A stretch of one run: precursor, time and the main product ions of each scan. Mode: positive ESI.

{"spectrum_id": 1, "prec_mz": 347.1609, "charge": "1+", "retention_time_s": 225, "masses": [315.1340, 347.1625, 241.0978, 283.1078, 255.1135, 242.1055, 287.1391], "heights": [1000, 503, 156, 64, 57, 48, 40]}

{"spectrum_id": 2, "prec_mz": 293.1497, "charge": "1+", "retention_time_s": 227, "masses": [293.1510, 204.1388, 275.1394, 261.1244, 248.1284, 247.1448, 276.1243, 202.1230, 249.1602, 176.1072], "heights": [1000, 209, 193, 156, 152, 126, 117, 100, 86, 79]}

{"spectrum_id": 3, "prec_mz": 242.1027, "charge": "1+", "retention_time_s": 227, "masses": [210.0764, 192.0657, 182.0813, 164.0705, 242.1010, 136.0757, 122.0601, 168.0656], "heights": [1000, 236, 203, 61, 47, 40, 33, 32]}

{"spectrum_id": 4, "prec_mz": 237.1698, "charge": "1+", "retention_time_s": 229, "masses": [103.0755, 117.0911, 237.1662, 161.1175, 121.0860, 101.0599, 205.1342, 153.0550, 179.1280, 191.1060], "heights": [1000, 203, 137, 129, 50, 49, 45, 36, 32, 32]}

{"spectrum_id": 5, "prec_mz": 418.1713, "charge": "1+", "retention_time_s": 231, "masses": [365.1234, 383.1356, 337.1277, 319.1177, 323.1132, 347.1122, 305.1024, 351.1087, 291.1226, 337.0920], "heights": [1000, 944, 735, 650, 575, 519, 514, 478, 394, 385]}

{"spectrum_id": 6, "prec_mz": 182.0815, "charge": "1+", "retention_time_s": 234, "masses": [136.0759, 154.0865, 182.0814, 122.0602, 108.0809, 164.0708, 94.0652, 140.0707, 164.1069, 124.0758], "heights": [1000, 856, 741, 536, 290, 220, 98, 62, 37, 35]}

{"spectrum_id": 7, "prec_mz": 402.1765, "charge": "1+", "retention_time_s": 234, "masses": [367.1396, 349.1292, 367.1019, 321.1343, 303.1225, 321.0974, 402.1813, 349.0913, 339.1413, 339.1111], "heights": [1000, 838, 678, 674, 570, 513, 420, 387, 384, 357]}

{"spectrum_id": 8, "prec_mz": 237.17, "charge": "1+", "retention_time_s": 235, "masses": [103.0755, 161.1176, 205.1057, 117.0911, 123.0806, 101.0600, 160.0685, 191.1062, 177.0905, 131.0858], "heights": [1000, 122, 112, 96, 53, 52, 35, 33, 33, 31]}

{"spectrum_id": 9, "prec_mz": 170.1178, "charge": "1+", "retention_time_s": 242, "masses": [97.1013, 125.0963, 107.0857, 170.1178, 83.0858, 124.1123, 135.0806, 79.0545, 142.1229, 153.0912], "heights": [1000, 954, 925, 723, 589, 511, 440, 397, 330, 209]}

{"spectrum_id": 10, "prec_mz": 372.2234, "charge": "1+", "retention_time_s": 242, "masses": [117.0547, 89.0599, 133.0861, 355.1970, 161.0811, 177.1124], "heights": [1000, 287, 210, 104, 99, 52]}

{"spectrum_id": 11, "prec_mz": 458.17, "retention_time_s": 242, "masses": [423.1247, 377.1217, 405.1100, 359.1133, 405.1643, 441.1350, 395.1327, 359.1474, 363.1070, 313.1067], "heights": [1000, 738, 562, 555, 542, 539, 497, 468, 451, 420]}

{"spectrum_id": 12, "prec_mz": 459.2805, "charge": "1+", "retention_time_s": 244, "masses": [89.0599, 133.0861, 177.1124, 87.0443], "heights": [1000, 578, 121, 72]}

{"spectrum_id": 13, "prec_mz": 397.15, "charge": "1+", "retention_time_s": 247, "masses": [397.1511, 379.1420, 333.1340, 315.1222, 361.1294, 227.1071, 273.1125, 301.1077, 215.1059, 319.1170], "heights": [1000, 633, 591, 494, 434, 394, 341, 337, 331, 329]}

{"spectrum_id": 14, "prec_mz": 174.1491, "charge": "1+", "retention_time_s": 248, "masses": [139.1119, 121.1013, 97.1013, 81.0701, 93.0700, 97.0650, 156.1386, 95.0857, 111.1170, 100.0758], "heights": [1000, 689, 525, 405, 357, 265, 233, 226, 192, 131]}

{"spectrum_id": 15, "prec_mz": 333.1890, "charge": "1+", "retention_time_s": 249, "masses": [333.1868, 301.1200, 315.1260, 85.0651, 287.1320, 315.1642, 109.0649, 123.0805, 241.1229, 298.1351], "heights": [1000, 35, 34, 32, 31, 31, 30, 28, 28, 23]}

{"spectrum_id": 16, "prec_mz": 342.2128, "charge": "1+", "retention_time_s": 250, "masses": [99.0442, 87.0443, 89.0599, 131.0705, 117.0548, 133.0861, 325.1849, 307.1169, 161.0813, 175.0972], "heights": [1000, 340, 207, 193, 127, 121, 118, 50, 44, 40]}

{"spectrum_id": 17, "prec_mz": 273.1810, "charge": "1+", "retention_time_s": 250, "masses": [256.1545, 114.0915, 224.1285, 96.0809, 206.1178, 129.0911, 228.1597, 128.0707, 146.1177, 273.1814], "heights": [1000, 868, 819, 466, 453, 381, 355, 167, 135, 131]}

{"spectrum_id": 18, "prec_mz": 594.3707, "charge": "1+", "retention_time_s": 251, "masses": [89.0599, 133.0861, 177.1125, 101.0599, 87.0442, 577.3434, 145.0857, 239.1489, 283.1753, 131.0708], "heights": [1000, 766, 206, 148, 125, 114, 99, 59, 55, 47]}

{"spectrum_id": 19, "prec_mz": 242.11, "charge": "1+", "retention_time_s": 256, "masses": [210.0802, 242.1062, 166.0710, 193.0536, 167.0743, 137.0726, 184.0732, 183.0701, 138.0759, 192.0694], "heights": [1000, 620, 354, 283, 108, 102, 66, 65, 64, 44]}

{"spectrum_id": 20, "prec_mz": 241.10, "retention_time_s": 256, "masses": [209.0768, 241.1031, 165.0676, 192.0501, 166.0709, 137.0725, 136.0692, 183.0697, 191.0663, 182.0665], "heights": [1000, 617, 297, 270, 149, 76, 67, 59, 44, 33]}

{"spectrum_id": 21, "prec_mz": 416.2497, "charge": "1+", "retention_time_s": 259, "masses": [117.0547, 89.0598, 133.0860, 161.0810, 399.2227, 177.1123, 87.0442], "heights": [1000, 321, 224, 102, 73, 62, 32]}

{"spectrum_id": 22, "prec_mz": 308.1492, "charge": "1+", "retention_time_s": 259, "masses": [290.1388, 308.1494, 230.1179, 276.1226, 262.1442, 258.1125, 202.1225], "heights": [1000, 765, 272, 136, 110, 60, 30]}

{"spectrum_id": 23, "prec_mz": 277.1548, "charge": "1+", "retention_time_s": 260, "masses": [277.1549, 232.1336, 204.1387, 190.1229, 130.0864, 147.1170, 176.1437, 120.0809, 161.1328, 189.1275], "heights": [1000, 808, 269, 230, 187, 80, 78, 69, 59, 50]}

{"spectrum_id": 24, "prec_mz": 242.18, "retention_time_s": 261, "masses": [127.1215, 156.1199, 113.1058, 112.1024, 128.1248, 83.0679, 174.1304, 100.0386, 101.0420, 131.0890], "heights": [1000, 984, 727, 708, 456, 270, 250, 227, 216, 197]}

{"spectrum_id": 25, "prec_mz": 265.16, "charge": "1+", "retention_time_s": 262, "masses": [265.1616, 247.1428, 177.0910, 247.0594, 248.1280, 145.1014, 219.1004, 173.0963, 205.0844, 137.0596], "heights": [1000, 127, 112, 109, 108, 91, 85, 84, 83, 77]}

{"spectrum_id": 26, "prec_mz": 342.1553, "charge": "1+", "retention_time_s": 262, "masses": [89.0599, 325.1293, 307.1179, 103.0756, 310.1276, 133.0862, 292.1186, 279.1228, 325.2213, 342.1588], "heights": [1000, 644, 632, 631, 607, 581, 480, 467, 445, 383]}

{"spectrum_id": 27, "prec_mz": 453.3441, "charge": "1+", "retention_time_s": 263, "masses": [453.3441, 435.3336, 209.1652, 322.2491, 114.0915, 96.0809, 226.1917, 228.1597, 113.1074, 340.2606], "heights": [1000, 651, 338, 329, 274, 104, 99, 87, 67, 50]}

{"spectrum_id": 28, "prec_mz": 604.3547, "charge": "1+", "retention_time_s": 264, "masses": [89.0600, 133.0860, 87.0442, 99.0442, 111.0442, 587.3286, 155.0708, 245.1388, 83.0493, 177.1122], "heights": [1000, 625, 433, 335, 280, 225, 223, 192, 82, 81]}

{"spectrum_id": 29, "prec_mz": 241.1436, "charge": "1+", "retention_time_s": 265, "masses": [223.1332, 101.0235, 241.1434, 123.1170, 165.0914, 107.0857, 85.0286, 121.1014, 121.0650, 163.0757], "heights": [1000, 712, 452, 350, 198, 172, 167, 139, 132, 127]}

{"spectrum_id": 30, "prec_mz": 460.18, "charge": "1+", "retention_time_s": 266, "masses": [407.1302, 425.1417, 379.1400, 347.1135, 361.1274, 365.1237, 329.1025, 397.1505, 301.1071, 333.1337], "heights": [1000, 900, 718, 680, 670, 669, 600, 597, 521, 496]}

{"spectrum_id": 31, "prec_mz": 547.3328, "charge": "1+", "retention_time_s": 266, "masses": [89.0598, 133.0861, 177.1124, 87.0443, 131.0705], "heights": [1000, 600, 138, 136, 33]}

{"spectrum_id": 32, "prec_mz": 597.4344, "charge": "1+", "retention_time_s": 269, "masses": [210.1490, 597.4335, 580.4074, 182.1544, 209.1644, 337.2134, 100.1125, 227.1770, 244.2039, 354.2413], "heights": [1000, 650, 498, 281, 280, 244, 227, 190, 151, 150]}

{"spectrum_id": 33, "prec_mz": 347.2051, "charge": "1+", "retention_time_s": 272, "masses": [347.2043, 211.1482, 212.1515, 140.0754, 139.0720, 210.1449, 152.0755, 153.0790, 141.0790, 213.1548], "heights": [1000, 326, 224, 160, 135, 119, 84, 68, 50, 48]}

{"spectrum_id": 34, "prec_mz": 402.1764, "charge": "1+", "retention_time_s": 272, "masses": [367.1392, 349.1282, 321.1337, 303.1227, 385.1503, 289.1069, 339.1447, 307.1175, 275.1281, 335.1129], "heights": [1000, 786, 616, 541, 452, 441, 415, 392, 376, 367]}

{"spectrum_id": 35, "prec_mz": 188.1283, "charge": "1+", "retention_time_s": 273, "masses": [156.1021, 139.0755, 111.0805, 83.0857, 174.1127, 128.1071, 157.0861, 138.0915, 110.0965, 143.1068], "heights": [1000, 971, 633, 618, 433, 322, 215, 185, 74, 67]}

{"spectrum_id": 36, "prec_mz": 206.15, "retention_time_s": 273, "masses": [145.0593, 188.1370, 206.1476, 174.0576, 192.0681, 143.1438, 188.1105, 170.1266, 141.1282, 146.0625], "heights": [1000, 715, 606, 383, 379, 317, 269, 205, 201, 146]}

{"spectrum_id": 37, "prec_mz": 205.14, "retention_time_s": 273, "masses": [144.0560, 187.1340, 173.0543, 191.0648, 145.0591, 187.1073, 142.1405, 169.1232, 114.0179, 140.1248], "heights": [1000, 553, 452, 450, 333, 274, 222, 181, 145, 142]}

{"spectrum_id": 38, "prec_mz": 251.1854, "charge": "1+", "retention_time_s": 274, "masses": [117.0911, 251.1859, 175.1331, 99.0805, 189.1276, 135.1016, 170.0441, 115.0755], "heights": [1000, 197, 136, 57, 49, 36, 32, 31]}

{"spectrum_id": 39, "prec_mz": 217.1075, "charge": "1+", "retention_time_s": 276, "masses": [155.0704, 173.0811, 217.1073, 111.0442, 129.0547, 83.0493, 101.0598, 89.0599, 199.0967, 175.0756], "heights": [1000, 962, 747, 622, 172, 144, 139, 112, 110, 50]}

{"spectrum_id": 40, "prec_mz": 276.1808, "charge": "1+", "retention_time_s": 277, "masses": [106.0864, 88.0759, 215.1283, 258.1696, 244.1543, 226.1440, 83.0859, 241.1074, 111.0804, 209.0815], "heights": [1000, 694, 258, 146, 92, 70, 61, 53, 49, 48]}

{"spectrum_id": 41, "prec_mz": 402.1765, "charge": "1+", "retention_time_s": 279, "masses": [367.1393, 349.1285, 321.1333, 303.1226, 339.1443, 289.1072, 307.1183, 261.1126, 275.1278, 335.1127], "heights": [1000, 676, 620, 422, 410, 392, 382, 373, 361, 339]}

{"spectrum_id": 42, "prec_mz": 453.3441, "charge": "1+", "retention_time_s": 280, "masses": [453.3441, 435.3334, 209.1651, 100.1121, 210.1491, 226.1916, 336.2283, 182.1541, 326.2802, 139.0866], "heights": [1000, 333, 266, 235, 229, 100, 90, 77, 50, 32]}

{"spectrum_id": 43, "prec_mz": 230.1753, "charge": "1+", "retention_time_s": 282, "masses": [174.1126, 230.1753, 130.1227, 112.1122], "heights": [1000, 376, 329, 291]}

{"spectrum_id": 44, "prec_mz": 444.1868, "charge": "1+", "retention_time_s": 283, "masses": [99.0442, 117.0548, 409.1515, 391.1375, 363.1449, 345.1342, 230.1754, 331.1179, 349.1297, 174.1130], "heights": [1000, 496, 258, 210, 173, 147, 143, 126, 115, 106]}

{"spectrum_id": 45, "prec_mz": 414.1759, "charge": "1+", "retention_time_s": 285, "masses": [379.1394, 333.1336, 361.1283, 397.1492, 351.1446, 361.1661, 379.1779, 315.1230, 301.1071, 273.1125], "heights": [1000, 633, 615, 553, 490, 447, 446, 404, 371, 346]}

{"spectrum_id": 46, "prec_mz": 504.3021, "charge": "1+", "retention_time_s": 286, "masses": [117.0548, 89.0599, 133.0861, 161.0812, 177.1125, 87.0443, 487.2719], "heights": [1000, 419, 300, 118, 96, 54, 40]}

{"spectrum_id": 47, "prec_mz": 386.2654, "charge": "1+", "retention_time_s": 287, "masses": [210.1492, 89.0599, 133.0861, 369.2408, 351.1446, 337.2124, 182.1543, 242.1756, 100.1122, 333.1335], "heights": [1000, 907, 477, 346, 282, 278, 220, 198, 189, 189]}

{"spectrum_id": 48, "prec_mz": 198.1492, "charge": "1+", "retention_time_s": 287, "masses": [170.1542, 198.1494, 138.0915, 152.1072, 166.0866, 124.0760, 180.1384, 88.1123, 138.0546, 120.0892], "heights": [1000, 414, 198, 175, 154, 151, 134, 103, 76, 72]}

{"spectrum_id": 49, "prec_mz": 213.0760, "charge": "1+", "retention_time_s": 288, "masses": [153.0548, 125.0599, 93.0336, 97.0649, 171.0654, 79.0545, 107.0857, 185.0812, 195.1021, 213.0748], "heights": [1000, 765, 339, 280, 148, 58, 33, 32, 32, 31]}

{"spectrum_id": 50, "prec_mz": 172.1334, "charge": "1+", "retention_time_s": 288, "masses": [95.0856, 123.0805, 81.0701, 172.1333, 140.1071, 98.0965, 79.0545, 120.0809, 97.1012, 105.0699], "heights": [1000, 432, 223, 223, 146, 107, 49, 44, 38, 37]}

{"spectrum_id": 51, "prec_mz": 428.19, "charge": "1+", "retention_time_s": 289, "masses": [393.1554, 375.1446, 347.1496, 329.1385, 411.1725, 365.1605, 393.1161, 315.1227, 357.1335, 301.1436], "heights": [1000, 764, 538, 508, 397, 393, 391, 311, 307, 306]}

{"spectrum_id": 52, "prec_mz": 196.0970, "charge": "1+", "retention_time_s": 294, "masses": [136.0759, 168.1021, 122.0602, 196.0970, 108.0809, 178.0501, 164.0707, 154.0862, 94.0653, 178.1223], "heights": [1000, 694, 477, 469, 342, 180, 114, 57, 47, 34]}

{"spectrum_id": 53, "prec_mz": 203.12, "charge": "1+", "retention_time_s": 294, "masses": [142.0960, 174.1223, 185.1269, 203.1203, 127.0770, 143.0993, 185.0736, 128.0804, 113.0977, 140.1337], "heights": [1000, 720, 634, 623, 358, 340, 284, 245, 226, 211]}

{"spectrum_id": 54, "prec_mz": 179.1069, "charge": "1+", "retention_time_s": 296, "masses": [179.1071, 133.1014, 161.0963, 119.0856, 107.0856, 105.0699, 91.0545, 137.0961, 151.0760, 133.0648], "heights": [1000, 481, 275, 229, 214, 185, 130, 123, 109, 109]}

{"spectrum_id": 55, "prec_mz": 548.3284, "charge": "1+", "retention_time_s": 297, "masses": [117.0548, 89.0599, 133.0861, 161.0812, 177.1125, 87.0442], "heights": [1000, 606, 377, 111, 110, 70]}

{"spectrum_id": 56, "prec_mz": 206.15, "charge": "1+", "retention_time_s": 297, "masses": [206.1477, 188.1371, 143.1439, 170.1266, 141.1282, 113.1058, 114.1092, 144.1472, 142.1316, 99.0901], "heights": [1000, 927, 415, 254, 238, 138, 123, 107, 56, 43]}

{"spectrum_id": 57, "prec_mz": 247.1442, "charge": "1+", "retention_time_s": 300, "masses": [202.1229, 247.1449, 230.1180, 174.0917, 174.1280, 212.1076, 113.0962, 176.1072, 159.1169, 229.1283], "heights": [1000, 720, 295, 157, 97, 84, 69, 52, 52, 51]}

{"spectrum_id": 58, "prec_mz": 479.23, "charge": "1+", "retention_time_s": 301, "masses": [331.2247, 313.2138, 411.1826, 429.1935, 349.2358, 393.1711, 363.2510, 447.2057, 295.2030, 381.2608], "heights": [1000, 634, 433, 385, 301, 276, 238, 234, 193, 132]}

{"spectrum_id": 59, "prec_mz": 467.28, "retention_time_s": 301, "masses": [283.2553, 282.2513, 399.2331, 398.2308, 84.0802, 380.2186, 381.2230, 301.2657, 98.0957, 300.2618], "heights": [1000, 939, 865, 808, 805, 777, 743, 720, 667, 662]}

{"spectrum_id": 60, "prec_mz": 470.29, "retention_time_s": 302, "masses": [285.2615, 401.2400, 383.2294, 303.2722, 286.2651, 100.1024, 384.2328, 85.0835, 99.0991, 184.1782], "heights": [1000, 862, 820, 689, 595, 549, 543, 528, 496, 459]}

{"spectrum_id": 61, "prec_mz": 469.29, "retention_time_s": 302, "masses": [284.2582, 400.2371, 382.2256, 302.2686, 99.0990, 285.2617, 401.2391, 85.0836, 100.1024, 383.2285], "heights": [1000, 835, 781, 702, 652, 648, 594, 570, 569, 522]}

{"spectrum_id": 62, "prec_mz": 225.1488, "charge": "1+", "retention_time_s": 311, "masses": [85.0286, 207.1383, 123.1170, 99.0442, 225.1485, 167.1069, 107.0857, 183.1382, 123.0806, 121.1013], "heights": [1000, 996, 694, 386, 361, 205, 198, 159, 157, 140]}

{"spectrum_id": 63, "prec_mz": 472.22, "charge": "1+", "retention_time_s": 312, "masses": [287.2683, 385.2361, 403.2468, 185.1818, 100.1024, 305.2788, 86.0869, 184.1790, 101.1058, 85.0835], "heights": [1000, 853, 754, 723, 721, 702, 607, 606, 592, 572]}

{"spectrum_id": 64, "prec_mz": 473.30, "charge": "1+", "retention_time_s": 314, "masses": [386.2400, 404.2499, 288.2719, 185.1821, 86.0869, 101.1058, 306.2823, 100.1024, 312.1485, 186.1853], "heights": [1000, 922, 879, 601, 548, 540, 536, 530, 500, 444]}

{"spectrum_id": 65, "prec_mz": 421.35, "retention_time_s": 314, "masses": [367.3171, 317.2798, 331.2957, 349.3071, 403.1320, 140.1245, 403.1862, 255.2514, 299.2684, 357.1708], "heights": [1000, 866, 757, 700, 646, 643, 643, 636, 569, 538]}

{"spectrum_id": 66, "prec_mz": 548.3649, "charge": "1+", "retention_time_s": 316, "masses": [89.0599, 133.0861, 117.0911, 99.0806, 177.1124, 143.1069, 87.0442, 531.3383, 81.0701, 187.1330], "heights": [1000, 832, 209, 202, 200, 191, 152, 148, 109, 96]}

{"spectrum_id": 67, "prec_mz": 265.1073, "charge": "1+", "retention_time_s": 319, "masses": [149.0236, 207.0656, 265.1075, 233.0939, 161.0600, 189.0547], "heights": [1000, 309, 275, 64, 52, 43]}

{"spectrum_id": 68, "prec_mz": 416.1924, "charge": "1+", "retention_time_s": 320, "masses": [381.1550, 363.1442, 335.1495, 303.1227, 321.1337, 101.0598, 349.1287, 317.1389, 367.1397, 399.1667], "heights": [1000, 876, 714, 667, 596, 547, 530, 490, 454, 450]}

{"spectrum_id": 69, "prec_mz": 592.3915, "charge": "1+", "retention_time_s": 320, "masses": [89.0599, 133.0861, 99.0805, 575.3646, 177.1124, 87.0442, 283.1753, 81.0701, 143.1069, 131.0705], "heights": [1000, 746, 249, 209, 207, 141, 61, 56, 53, 41]}

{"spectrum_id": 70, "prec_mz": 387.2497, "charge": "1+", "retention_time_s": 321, "masses": [210.1492, 337.2125, 182.1541, 242.1754, 369.2396, 100.1121, 228.1602, 111.0441, 128.0710, 81.0702], "heights": [1000, 326, 263, 262, 214, 204, 197, 120, 105, 103]}

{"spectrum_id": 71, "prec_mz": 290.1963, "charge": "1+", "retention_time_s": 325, "masses": [106.0864, 88.0759, 272.1857, 229.1439, 213.1124, 258.1699, 255.1233, 169.0863, 125.0963, 240.1606], "heights": [1000, 627, 264, 209, 105, 78, 70, 61, 58, 51]}

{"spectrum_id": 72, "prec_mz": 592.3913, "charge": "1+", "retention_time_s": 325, "masses": [89.0599, 133.0861, 177.1125, 99.0806, 87.0442, 575.3646, 143.1070, 117.0912, 231.1595, 81.0702], "heights": [1000, 890, 204, 173, 161, 135, 129, 106, 102, 90]}

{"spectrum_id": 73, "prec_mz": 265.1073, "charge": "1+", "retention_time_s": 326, "masses": [149.0236, 207.0655, 265.1073, 161.0601, 247.1321, 189.0552, 205.1222, 191.0275, 219.1378], "heights": [1000, 430, 215, 45, 42, 40, 36, 36, 30]}

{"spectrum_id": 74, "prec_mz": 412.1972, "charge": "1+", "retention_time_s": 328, "masses": [377.1603, 395.1744, 359.1495, 331.1542, 313.1433, 349.1650, 377.1216, 271.1330, 299.1276, 289.1435], "heights": [1000, 711, 697, 626, 436, 426, 404, 340, 338, 290]}

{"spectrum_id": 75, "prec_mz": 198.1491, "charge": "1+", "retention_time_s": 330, "masses": [198.1491, 180.1385, 152.1436, 110.0966, 109.1014, 138.0914, 137.0962, 170.1542], "heights": [1000, 579, 198, 51, 43, 26, 24, 23]}

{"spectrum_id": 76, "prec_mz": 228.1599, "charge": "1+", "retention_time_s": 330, "masses": [147.1170, 165.1277, 175.1120, 228.1596, 193.1226, 211.1332, 157.1015, 123.1169, 81.0701, 119.0857], "heights": [1000, 482, 299, 231, 220, 211, 184, 154, 147, 139]}

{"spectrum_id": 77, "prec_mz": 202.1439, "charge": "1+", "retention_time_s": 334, "masses": [170.1177, 125.0962, 97.1013, 107.0856, 135.0805, 153.0911, 152.1071, 142.1228, 83.0857, 124.1122], "heights": [1000, 505, 342, 291, 250, 221, 151, 146, 102, 94]}

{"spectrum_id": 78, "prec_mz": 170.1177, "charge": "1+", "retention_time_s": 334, "masses": [97.1013, 125.0962, 107.0856, 170.1177, 83.0857, 124.1122, 135.0805, 79.0545, 142.1228, 153.0911], "heights": [1000, 984, 925, 754, 552, 510, 470, 358, 340, 199]}

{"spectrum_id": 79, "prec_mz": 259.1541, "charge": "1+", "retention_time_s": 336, "masses": [181.0860, 125.0963, 97.1013, 107.0855, 209.0804, 135.0805, 93.0699, 191.1066, 227.1132, 121.0649], "heights": [1000, 976, 675, 639, 589, 521, 507, 499, 492, 485]}

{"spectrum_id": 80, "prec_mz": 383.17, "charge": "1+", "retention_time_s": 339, "masses": [287.1290, 365.1605, 319.1556, 366.1607, 305.1397, 259.1324, 347.1505, 301.1444, 241.1227, 245.1173], "heights": [1000, 931, 856, 840, 830, 802, 765, 761, 749, 698]}

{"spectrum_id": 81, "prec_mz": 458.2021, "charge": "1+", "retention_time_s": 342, "masses": [423.1663, 405.1518, 345.1339, 377.1612, 363.1444, 359.1505, 409.1494, 327.1232, 317.1393, 391.1400], "heights": [1000, 845, 808, 770, 747, 651, 553, 515, 498, 494]}

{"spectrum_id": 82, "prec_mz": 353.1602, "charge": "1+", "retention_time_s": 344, "masses": [353.1589, 103.0755, 155.0706, 335.1494, 257.1175, 229.1220, 289.1438, 275.1283, 317.1386, 127.0755], "heights": [1000, 788, 714, 649, 568, 509, 492, 481, 477, 450]}

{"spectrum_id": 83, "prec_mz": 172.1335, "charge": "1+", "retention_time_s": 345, "masses": [109.1012, 155.1067, 119.0855, 95.0855, 137.0961, 81.0700, 83.0856, 111.0803, 91.0542], "heights": [1000, 161, 84, 70, 65, 53, 45, 41, 33]}

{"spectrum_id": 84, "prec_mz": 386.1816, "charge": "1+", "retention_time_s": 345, "masses": [190.1593, 351.1440, 305.1383, 323.1490, 333.1332, 369.1543, 291.1227, 101.0599, 245.1178, 337.1282], "heights": [1000, 583, 346, 306, 301, 284, 239, 237, 202, 192]}

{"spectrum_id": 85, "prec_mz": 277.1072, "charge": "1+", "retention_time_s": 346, "masses": [121.0286, 217.0863, 259.0967, 231.1020, 123.0442, 189.0912, 183.0655, 135.0806, 121.0649, 171.0807], "heights": [1000, 321, 227, 216, 179, 164, 129, 112, 74, 66]}

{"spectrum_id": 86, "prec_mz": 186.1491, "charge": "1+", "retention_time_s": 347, "masses": [186.1490, 137.0962, 109.1013, 95.0856, 119.0856, 154.1228, 93.0700, 91.0543, 134.0965, 136.1122], "heights": [1000, 936, 782, 733, 509, 354, 222, 217, 155, 88]}

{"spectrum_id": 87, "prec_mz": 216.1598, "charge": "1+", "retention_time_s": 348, "masses": [198.1491, 135.1170, 152.1437, 153.1276, 170.1542, 216.1577, 180.1385, 107.0857, 163.1120, 181.1225], "heights": [1000, 243, 221, 143, 90, 87, 80, 60, 50, 47]}

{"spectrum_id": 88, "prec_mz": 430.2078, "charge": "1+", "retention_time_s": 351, "masses": [101.0598, 377.1595, 395.1763, 317.1389, 363.1446, 395.1241, 349.1653, 335.1494, 381.1595, 299.1280], "heights": [1000, 900, 879, 781, 727, 702, 694, 673, 589, 516]}

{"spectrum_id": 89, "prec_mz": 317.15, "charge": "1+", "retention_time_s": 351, "masses": [194.0814, 166.0865, 148.0759, 271.1450, 136.0759, 285.1235, 299.1378, 174.0917, 229.1353, 243.1130], "heights": [1000, 780, 778, 268, 231, 217, 162, 144, 121, 120]}

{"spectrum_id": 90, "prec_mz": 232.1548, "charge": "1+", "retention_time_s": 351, "masses": [129.0912, 155.1069, 215.1283, 157.0862, 101.0963, 97.0649, 113.0962, 95.0857, 197.1175], "heights": [1000, 508, 266, 224, 159, 158, 80, 56, 52]}

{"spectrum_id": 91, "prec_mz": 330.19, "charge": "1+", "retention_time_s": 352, "masses": [170.0910, 171.0942, 169.0876, 141.0926, 142.0960, 158.0911, 157.0880, 172.0970, 202.1179, 140.0893], "heights": [1000, 749, 572, 500, 482, 277, 234, 226, 212, 211]}

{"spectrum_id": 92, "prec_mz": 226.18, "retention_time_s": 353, "masses": [158.1355, 140.1248, 190.1616, 115.1214, 114.1181, 129.1370, 85.0835, 113.1059, 112.1024, 133.1047], "heights": [1000, 961, 211, 189, 182, 117, 104, 96, 92, 82]}

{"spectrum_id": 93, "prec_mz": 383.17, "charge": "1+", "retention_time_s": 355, "masses": [383.1690, 365.1622, 287.1291, 259.1327, 347.1499, 305.1391, 245.1179, 301.1440, 273.1470, 165.0550], "heights": [1000, 838, 824, 805, 788, 732, 690, 609, 594, 588]}

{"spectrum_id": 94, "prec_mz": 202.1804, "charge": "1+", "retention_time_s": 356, "masses": [149.1328, 167.1433, 83.0858, 107.0857, 170.1178, 93.0700, 184.1698, 121.1013, 111.0806, 97.0649], "heights": [1000, 531, 443, 257, 244, 231, 188, 182, 175, 170]}

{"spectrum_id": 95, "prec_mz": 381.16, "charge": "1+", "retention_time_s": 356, "masses": [257.1174, 303.1227, 215.1074, 363.1826, 271.1334, 349.1279, 229.1223, 363.1402, 243.1020, 317.1392], "heights": [1000, 996, 912, 902, 902, 890, 856, 831, 826, 802]}

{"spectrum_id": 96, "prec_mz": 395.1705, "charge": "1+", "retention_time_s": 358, "masses": [395.1704, 377.1583, 331.1545, 271.1334, 359.1491, 363.1481, 317.1392, 243.1369, 285.1485, 299.1281], "heights": [1000, 535, 422, 367, 350, 332, 305, 296, 294, 277]}

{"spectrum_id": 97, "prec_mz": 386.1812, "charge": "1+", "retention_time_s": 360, "masses": [351.1442, 305.1386, 323.1495, 291.1229, 369.1547, 337.1284, 333.1330, 333.1700, 351.1815, 319.1179], "heights": [1000, 563, 513, 506, 457, 433, 417, 402, 393, 374]}

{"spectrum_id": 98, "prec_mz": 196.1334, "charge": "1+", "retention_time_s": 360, "masses": [196.1335, 178.1229, 150.0914, 164.1072, 154.0499], "heights": [1000, 982, 101, 66, 39]}

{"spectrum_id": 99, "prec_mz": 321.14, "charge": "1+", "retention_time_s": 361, "masses": [229.0976, 247.1081, 289.1183, 271.1079, 321.1363, 201.1050, 215.1281, 303.1599, 285.1486, 257.1539], "heights": [1000, 743, 742, 229, 119, 52, 50, 45, 34, 33]}

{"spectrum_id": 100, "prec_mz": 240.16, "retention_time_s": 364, "masses": [208.1335, 240.1588, 176.1073, 191.1070, 165.1277, 136.0758, 158.0989, 184.0973, 110.0603, 133.1012], "heights": [1000, 368, 320, 189, 153, 96, 54, 49, 46, 44]}

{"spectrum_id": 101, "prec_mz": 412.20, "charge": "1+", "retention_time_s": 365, "masses": [377.1596, 331.1542, 395.1711, 359.1490, 317.1391, 271.1330, 349.1653, 363.1441, 313.1440, 299.1280], "heights": [1000, 659, 589, 535, 490, 406, 369, 355, 353, 332]}

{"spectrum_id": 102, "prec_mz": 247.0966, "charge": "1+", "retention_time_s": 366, "masses": [247.0979, 187.0756, 113.0599, 135.0806, 186.1223, 159.0807, 215.0707, 188.0835, 143.1081, 187.1266], "heights": [1000, 993, 897, 860, 843, 606, 518, 362, 346, 337]}

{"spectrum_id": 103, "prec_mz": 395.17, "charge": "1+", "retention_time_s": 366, "masses": [395.1695, 377.1610, 299.1288, 317.1393, 331.1540, 271.1335, 229.1232, 285.1490, 359.1497, 363.1439], "heights": [1000, 611, 440, 415, 379, 377, 339, 339, 335, 287]}

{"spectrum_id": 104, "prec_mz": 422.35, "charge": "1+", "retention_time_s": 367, "masses": [368.3195, 332.2982, 256.2548, 350.3090, 318.2826, 183.1662, 100.1024, 257.2580, 300.2716, 101.1059], "heights": [1000, 968, 967, 881, 731, 718, 708, 699, 637, 611]}

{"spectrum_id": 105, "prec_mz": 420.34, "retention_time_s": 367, "masses": [348.3025, 366.3131, 255.2513, 330.2920, 316.2753, 182.1630, 298.2649, 181.1602, 254.2486, 100.1025], "heights": [1000, 927, 868, 782, 778, 728, 699, 659, 629, 589]}

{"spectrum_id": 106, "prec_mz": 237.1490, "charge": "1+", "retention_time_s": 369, "masses": [237.1486, 219.1384, 177.0911, 159.1172, 177.1274, 163.0756, 219.1026, 149.0962, 191.1066, 107.0857], "heights": [1000, 287, 218, 194, 155, 143, 137, 136, 134, 121]}

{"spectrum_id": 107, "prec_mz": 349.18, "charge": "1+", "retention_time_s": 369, "masses": [150.0553, 122.0603, 182.0815, 271.1565, 332.1814, 133.0649, 300.1544, 136.0759], "heights": [1000, 369, 245, 194, 110, 59, 54, 46]}

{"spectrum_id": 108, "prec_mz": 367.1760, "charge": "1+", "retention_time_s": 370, "masses": [117.0912, 367.1755, 349.1660, 289.1439, 243.1387, 271.1331, 331.1544, 229.1228, 303.1597, 285.1490], "heights": [1000, 853, 532, 525, 524, 501, 501, 465, 440, 406]}

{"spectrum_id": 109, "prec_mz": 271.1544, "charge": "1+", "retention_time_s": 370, "masses": [121.0650, 89.0600, 165.0914, 93.0701, 133.0864, 179.1069, 147.0809, 161.0963, 91.0544, 119.0859], "heights": [1000, 394, 311, 262, 108, 88, 81, 76, 75, 71]}

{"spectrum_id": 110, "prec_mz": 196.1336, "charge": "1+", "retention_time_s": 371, "masses": [178.1230, 196.1336, 150.0917, 164.1072, 136.0758, 164.0702], "heights": [1000, 884, 109, 70, 39, 38]}

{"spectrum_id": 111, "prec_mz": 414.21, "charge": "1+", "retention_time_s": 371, "masses": [379.1771, 361.1664, 347.1509, 333.1716, 301.1445, 379.1386, 319.1550, 397.1946, 365.1628, 315.1603], "heights": [1000, 642, 576, 575, 487, 476, 466, 455, 449, 415]}

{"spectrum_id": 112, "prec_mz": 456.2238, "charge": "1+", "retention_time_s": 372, "masses": [421.1935, 403.1791, 343.1553, 357.1706, 421.1456, 375.1829, 389.1636, 439.1473, 329.1389, 361.1667], "heights": [1000, 901, 597, 580, 576, 570, 562, 551, 550, 538]}

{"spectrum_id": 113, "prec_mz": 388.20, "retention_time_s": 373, "masses": [388.2013, 327.1752, 312.1556, 280.1315, 339.1470, 252.1342, 251.1309, 324.1470, 313.1598, 353.1613], "heights": [1000, 224, 199, 189, 182, 179, 176, 126, 121, 118]}

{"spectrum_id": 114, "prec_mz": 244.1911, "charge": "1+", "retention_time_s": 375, "masses": [209.1540, 133.1012, 81.0702, 121.1016, 173.1324, 107.0856, 191.1431, 209.1179, 93.0702, 95.0858], "heights": [1000, 629, 377, 362, 352, 338, 316, 284, 261, 249]}

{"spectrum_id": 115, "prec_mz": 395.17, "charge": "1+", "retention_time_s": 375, "masses": [395.1698, 377.1606, 271.1337, 331.1548, 359.1493, 317.1388, 285.1492, 313.1433, 229.1231, 257.1184], "heights": [1000, 603, 434, 434, 425, 417, 398, 379, 366, 345]}

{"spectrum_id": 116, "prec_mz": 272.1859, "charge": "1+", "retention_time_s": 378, "masses": [98.0966, 240.1597, 241.1438, 153.1277, 223.1332, 208.1337, 205.1228, 130.1229, 111.0442, 212.1650], "heights": [1000, 353, 315, 206, 145, 118, 118, 113, 99, 96]}

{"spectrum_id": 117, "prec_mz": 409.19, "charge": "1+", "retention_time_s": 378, "masses": [409.1961, 331.1551, 373.1659, 313.1437, 345.1704, 327.1599, 391.1674, 391.2119, 243.1385, 201.0912], "heights": [1000, 597, 590, 589, 578, 493, 484, 460, 443, 428]}

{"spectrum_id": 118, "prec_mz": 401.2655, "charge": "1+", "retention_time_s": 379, "masses": [210.1493, 369.2391, 242.1755, 100.1122, 182.1543, 337.2126, 401.2653, 228.1599, 259.2019, 111.0443], "heights": [1000, 334, 296, 296, 261, 245, 185, 136, 126, 119]}

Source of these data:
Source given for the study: environmental samples
Instrument: Q Exactive
Study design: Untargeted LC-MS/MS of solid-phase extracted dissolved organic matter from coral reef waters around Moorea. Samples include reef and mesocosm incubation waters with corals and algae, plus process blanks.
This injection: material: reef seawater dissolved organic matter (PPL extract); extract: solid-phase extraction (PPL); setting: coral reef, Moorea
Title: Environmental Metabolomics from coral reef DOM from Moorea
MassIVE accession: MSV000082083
